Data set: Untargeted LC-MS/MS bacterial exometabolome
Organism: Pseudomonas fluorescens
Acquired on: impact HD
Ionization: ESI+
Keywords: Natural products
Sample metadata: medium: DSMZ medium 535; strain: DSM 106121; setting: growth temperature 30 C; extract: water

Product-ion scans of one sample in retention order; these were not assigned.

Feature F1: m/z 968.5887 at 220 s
197.102;5
298.159;12
376.213;4
397.236;23
398.242;5
468.315;6
473.270;100
474.274;31
478.295;5
496.308;30
497.313;8
572.338;6
968.591;20

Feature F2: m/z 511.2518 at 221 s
86.047;9
130.026;12
136.036;6
138.090;8
227.093;98
228.099;19
229.129;15
255.092;100
256.099;6
283.091;16
284.099;8
386.223;7
483.281;15
484.278;10

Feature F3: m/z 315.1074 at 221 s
86.049;4
98.931;14
104.990;39
110.028;16
120.039;4
149.025;100
150.029;12
194.972;9
212.987;4
213.021;6
274.955;4

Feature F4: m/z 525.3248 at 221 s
70.013;6
110.029;6
142.051;22
155.050;4
215.114;8
227.092;10
227.131;5
254.191;100
255.093;10
255.195;16
256.106;5
353.170;5
496.274;5
525.326;7

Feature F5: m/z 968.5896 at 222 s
197.104;5
199.080;6
298.160;11
344.164;6
376.212;8
397.235;26
398.244;5
428.210;5
473.270;100
474.272;30
496.310;28
497.314;11
572.341;5
968.595;17

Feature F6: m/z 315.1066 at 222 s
104.990;35
110.029;22
134.957;7
149.025;100
150.028;4
156.045;11
207.097;6
236.094;5
292.969;5

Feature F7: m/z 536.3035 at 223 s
110.029;15
116.030;17
129.065;20
138.092;58
165.105;16
227.080;16
237.174;54
265.169;15
302.084;9
366.226;14
394.223;17
509.293;100
510.298;33
511.306;9

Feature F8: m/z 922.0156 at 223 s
86.050;10
120.038;8
186.096;9
197.098;6
199.045;5
227.077;6
229.133;10
230.092;10
244.106;6
263.118;7
284.105;6
340.149;8
344.165;13
922.018;100

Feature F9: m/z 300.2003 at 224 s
100.031;23
101.036;4
128.033;100
142.050;55
188.063;16
254.192;8
300.201;4

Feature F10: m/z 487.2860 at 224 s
70.012;22
132.044;40
188.114;96
189.118;20
215.114;100
216.114;11
217.143;12
229.109;54
245.142;58
246.144;18
273.141;66
374.196;53
375.198;13
379.107;16

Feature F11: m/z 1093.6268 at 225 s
344.168;24
473.270;100
474.272;21
508.271;9
572.344;6
607.346;11
926.510;10

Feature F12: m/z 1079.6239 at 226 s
409.199;10
473.270;100
474.275;30
475.278;4
508.273;20
509.272;5
607.345;10

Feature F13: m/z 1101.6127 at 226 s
227.079;9
342.168;7
344.168;45
345.170;8
473.271;54
474.273;54
475.277;16
508.272;12
509.277;9
583.319;12
608.349;7
926.504;16
927.504;10
1101.605;100

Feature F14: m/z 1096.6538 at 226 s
344.168;14
409.196;6
473.270;100
474.275;22
475.275;4
508.272;17
572.342;4
583.327;5
607.344;12
926.505;6

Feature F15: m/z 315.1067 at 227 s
104.990;28
110.028;6
111.032;5
130.031;6
134.961;5
142.049;6
149.025;100
150.029;11
156.052;7
183.050;18
235.095;7
250.948;5
266.928;4
274.955;6

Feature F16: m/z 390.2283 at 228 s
105.026;9
110.028;5
117.028;5
120.041;19
130.027;5
132.043;51
148.988;12
188.115;100
189.119;13
217.146;5
231.126;15
245.144;18
277.135;38
278.138;10

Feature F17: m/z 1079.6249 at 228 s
376.210;7
409.203;11
473.270;100
474.274;28
475.274;5
480.277;4
508.275;19
572.345;5
607.347;12
608.351;5

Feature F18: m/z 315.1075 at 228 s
98.933;6
104.991;33
110.028;6
142.053;5
146.020;4
149.025;100
150.029;14
155.039;4
156.045;6
194.971;4
313.108;4

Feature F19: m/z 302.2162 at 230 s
84.033;40
101.016;7
102.045;7
112.033;14
126.052;27
130.049;36
131.051;6
144.067;100
145.069;11
174.984;23
190.079;26
208.031;5
241.019;8
256.207;11

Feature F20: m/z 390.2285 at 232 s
93.023;5
105.025;6
120.042;23
130.028;7
132.042;55
133.047;6
143.053;5
148.990;25
188.114;100
189.120;16
231.127;13
245.144;16
246.148;7
277.139;42

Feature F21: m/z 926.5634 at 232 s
217.094;17
242.191;15
270.188;42
271.121;27
370.195;31
441.242;15
469.298;26
540.336;100
541.338;41
639.408;66
640.414;23
710.452;39
711.451;18
923.021;18

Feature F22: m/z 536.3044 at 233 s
116.029;11
138.091;59
139.094;7
165.106;25
227.079;22
237.173;55
238.177;9
265.173;13
366.229;14
394.224;33
395.230;10
509.293;100
510.295;34
511.297;9

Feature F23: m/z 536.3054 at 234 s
116.030;8
129.064;6
138.091;67
139.095;6
165.106;18
227.078;15
237.173;42
238.177;10
265.171;17
366.226;13
394.221;23
395.229;6
509.293;100
510.297;22

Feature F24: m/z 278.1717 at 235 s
91.008;48
105.026;56
117.029;64
129.031;27
155.052;41
178.048;28
179.055;35
191.057;100
203.059;28
204.066;29
205.074;55
218.084;69
233.109;83
278.172;38

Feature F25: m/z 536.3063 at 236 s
70.014;11
110.030;17
116.028;24
138.091;54
165.105;29
227.076;28
237.174;43
265.171;26
366.228;11
377.177;11
394.224;18
395.227;15
509.292;100
510.291;36

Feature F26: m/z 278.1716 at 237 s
91.008;54
105.027;49
117.029;71
129.031;28
155.052;40
179.055;37
191.057;100
192.063;26
203.059;25
204.065;24
205.074;54
218.084;68
233.109;82
278.172;33

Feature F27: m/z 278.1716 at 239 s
91.008;54
105.027;53
117.029;81
155.052;46
178.047;26
179.055;40
191.058;100
192.063;32
203.058;32
204.066;35
205.074;60
218.084;69
233.110;85
278.173;36

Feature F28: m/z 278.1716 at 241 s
91.008;60
105.027;82
117.029;88
129.031;31
155.052;54
178.047;31
179.055;38
191.056;100
203.059;34
204.065;44
205.075;58
218.084;82
233.109;99
278.172;48

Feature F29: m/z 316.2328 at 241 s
87.991;14
98.051;17
104.990;32
110.028;9
116.945;10
140.071;13
144.068;19
149.026;97
158.084;100
159.088;10
201.023;12
204.096;15
233.089;24
270.226;10

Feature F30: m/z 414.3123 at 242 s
112.034;4
154.124;6
182.125;11
200.138;100
201.141;17

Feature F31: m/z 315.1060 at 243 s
87.993;10
98.050;7
98.930;5
104.990;38
110.029;8
143.025;5
149.024;100
150.029;18
158.084;31
159.085;7
194.972;7
233.089;17
234.093;8
275.026;9

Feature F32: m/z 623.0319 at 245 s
289.923;7
331.939;9
351.946;7
353.946;5
393.960;21
413.968;12
415.965;10
455.982;14
475.987;19
477.984;30
540.003;83
541.008;10
558.015;32
623.032;100

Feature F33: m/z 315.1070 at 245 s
98.930;6
104.990;37
110.028;16
116.946;9
149.025;100
150.030;9
158.084;11
204.100;8
270.225;5
292.968;6
303.126;4

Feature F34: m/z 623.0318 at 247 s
331.939;7
351.945;5
353.944;5
393.959;16
413.968;11
415.964;12
455.982;15
457.973;5
475.986;19
477.984;34
540.003;77
541.006;8
558.015;33
623.032;100

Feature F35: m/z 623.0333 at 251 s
289.926;6
331.937;7
351.947;6
393.961;14
413.968;15
415.964;10
455.978;12
457.972;5
475.988;17
477.984;33
540.004;84
541.006;10
558.014;30
623.032;100

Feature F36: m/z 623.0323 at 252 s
331.941;6
351.948;8
353.942;4
393.960;16
413.967;10
415.964;12
455.979;16
475.989;19
477.985;33
478.985;4
540.004;77
541.007;5
558.015;33
623.033;100

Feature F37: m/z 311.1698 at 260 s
98.931;5
111.003;9
116.945;5
125.018;5
149.026;5
153.020;30
181.090;6
191.077;17
209.091;100
210.096;13
229.087;6
237.089;18

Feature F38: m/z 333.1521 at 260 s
104.990;27
149.026;100
150.028;18

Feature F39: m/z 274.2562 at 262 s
70.014;4
83.997;3
88.030;6
98.931;4
102.043;2
106.042;10
119.051;3
121.063;2
212.208;3
230.226;2
256.244;10
274.255;100

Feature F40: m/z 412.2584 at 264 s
176.035;4
266.190;14
412.257;100

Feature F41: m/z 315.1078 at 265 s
83.037;10
95.041;8
97.056;12
98.931;14
104.991;50
109.061;16
110.031;14
116.946;8
123.038;7
123.078;8
133.061;9
149.025;100
256.245;11
259.110;9

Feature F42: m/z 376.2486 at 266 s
125.032;3
126.016;3
208.118;6
209.103;18
210.102;3
218.105;7
275.156;9
292.185;31
293.171;15
294.173;3
302.170;26
303.173;5
358.236;4
376.248;100

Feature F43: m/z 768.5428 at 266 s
376.249;100
377.252;24
393.277;5
394.262;9
398.232;19

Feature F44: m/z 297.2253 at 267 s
79.005;21
81.021;58
91.009;35
93.024;100
95.040;82
107.042;69
109.058;34
121.025;28
121.061;89
131.047;30
133.061;23
135.042;22
135.080;33
149.062;29

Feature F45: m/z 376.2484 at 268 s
105.022;12
125.032;5
208.117;9
209.102;19
218.103;13
275.152;4
292.183;39
293.169;15
294.174;6
302.170;30
303.173;5
358.231;3
359.244;3
376.249;100

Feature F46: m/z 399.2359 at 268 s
84.033;2
151.015;2
169.026;2
361.234;2
379.255;3
397.209;2
397.256;45
399.236;100

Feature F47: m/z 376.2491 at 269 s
105.023;9
208.118;6
209.105;18
210.105;2
218.102;9
219.087;3
275.155;8
292.184;32
293.168;10
294.171;3
302.171;35
303.176;4
358.239;3
376.249;100

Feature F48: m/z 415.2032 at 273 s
95.040;11
107.043;7
119.046;100
120.050;18
123.075;8
133.065;7
135.043;14
137.097;7
193.168;16
211.182;6
217.171;20
235.184;18
252.211;16
270.224;12

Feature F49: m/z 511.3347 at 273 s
139.050;62
140.054;8
165.034;72
166.038;6
181.067;6
347.257;15
365.268;100
366.272;23
511.331;8

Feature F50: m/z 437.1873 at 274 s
104.948;6
122.057;4
292.206;11
303.101;9
435.239;4
437.185;100

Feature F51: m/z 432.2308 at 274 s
86.050;4
91.009;5
107.042;33
109.061;5
117.029;4
119.046;100
120.052;9
135.043;70

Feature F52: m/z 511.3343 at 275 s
139.050;95
140.053;10
165.034;100
166.036;10
181.067;8
347.252;11
348.259;6
365.268;89
366.270;23
367.275;5
511.330;9

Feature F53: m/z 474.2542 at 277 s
83.037;6
109.059;12
120.926;47
135.080;6
163.975;29
176.138;10
194.974;7
251.027;17
307.096;26
311.241;100
312.248;25
363.157;12
431.212;19
432.224;6

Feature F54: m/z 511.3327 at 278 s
139.050;70
140.053;10
165.034;65
166.038;6
181.068;6
347.258;13
365.269;100
366.270;19
511.337;7

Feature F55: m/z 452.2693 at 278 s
81.022;6
95.042;6
97.055;6
109.059;5
121.060;12
135.080;12
154.974;5
175.003;8
209.162;6
237.201;12
280.250;8
286.229;5
311.241;100
312.248;30

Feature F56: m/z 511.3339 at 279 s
104.948;5
122.022;6
139.050;58
140.055;8
165.034;70
166.037;11
262.965;6
285.129;5
321.016;4
347.262;9
365.269;100
366.273;23
367.275;6
511.335;10

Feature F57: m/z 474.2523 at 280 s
120.927;8
163.977;5
194.975;11
251.032;6
311.244;36
312.248;11
351.236;5
363.161;6
413.195;13
431.209;100
432.214;16
433.214;5

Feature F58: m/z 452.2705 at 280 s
135.081;5
280.246;20
281.249;4
311.242;100
312.246;26

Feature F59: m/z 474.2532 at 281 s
120.926;8
163.975;4
176.962;5
194.975;11
311.243;33
312.246;10
351.236;4
413.196;11
431.209;100
432.212;22
474.253;6

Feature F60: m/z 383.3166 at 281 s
84.032;100
85.036;7
93.025;6
123.041;5
129.062;5
130.048;60
131.051;5
147.078;30
190.936;5
222.941;6
320.279;10
321.286;4
381.228;8
383.312;16
